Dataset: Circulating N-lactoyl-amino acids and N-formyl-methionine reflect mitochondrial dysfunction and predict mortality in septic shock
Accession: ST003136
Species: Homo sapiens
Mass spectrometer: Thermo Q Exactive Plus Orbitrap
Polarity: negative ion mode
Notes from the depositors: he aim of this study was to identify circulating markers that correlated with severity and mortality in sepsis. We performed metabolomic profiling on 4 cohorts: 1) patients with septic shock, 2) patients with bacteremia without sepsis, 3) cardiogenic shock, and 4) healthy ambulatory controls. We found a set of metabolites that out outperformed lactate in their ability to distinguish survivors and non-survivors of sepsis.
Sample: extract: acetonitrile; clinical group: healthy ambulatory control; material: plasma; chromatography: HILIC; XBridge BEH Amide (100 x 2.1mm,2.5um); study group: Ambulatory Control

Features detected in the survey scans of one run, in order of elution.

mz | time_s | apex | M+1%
316.098 | 317 | 1.3e5 | -
264.035 | 317 | 1.2e5 | -
199.007 | 317 | 9.1e4 | -
195.051 | 317 | 7.9e4 | -
126.020 | 317 | 7.8e4 | -
547.042 | 318 | 6.7e5 | -
266.947 | 318 | 6.3e5 | -
278.982 | 318 | 4.5e5 | -
737.052 | 318 | 3.9e5 | -
112.999 | 318 | 3.9e5 | -
87.020 | 318 | 2.4e5 | -
122.000 | 318 | 2.3e5 | -
96.960 | 318 | 2.1e5 | -
172.025 | 318 | 2.1e5 | -
140.010 | 318 | 2.0e5 | -
373.006 | 318 | 1.9e5 | -
345.069 | 318 | 1.8e5 | -
97.005 | 318 | 1.8e5 | -
187.098 | 318 | 1.7e5 | -
211.028 | 318 | 1.4e5 | -
135.045 | 318 | 1.2e5 | -
209.067 | 319 | 8.6e5 | -
303.059 | 319 | 8.1e5 | -
144.030 | 319 | 5.9e5 | -
372.043 | 319 | 2.8e5 | -
191.020 | 319 | 2.6e5 | -
134.895 | 319 | 1.9e5 | -
117.929 | 319 | 1.7e5 | -
293.115 | 319 | 1.5e5 | -
94.981 | 319 | 1.3e5 | -
230.017 | 319 | 1.0e5 | -
143.108 | 319 | 9.0e4 | -
312.823 | 319 | 8.1e4 | -
138.020 | 319 | 6.6e4 | -
265.094 | 319 | 6.2e4 | -
189.003 | 320 | 5.1e5 | -
322.083 | 320 | 4.5e5 | -
329.100 | 320 | 4.0e5 | -
353.090 | 320 | 3.2e5 | -
224.980 | 320 | 2.9e5 | -
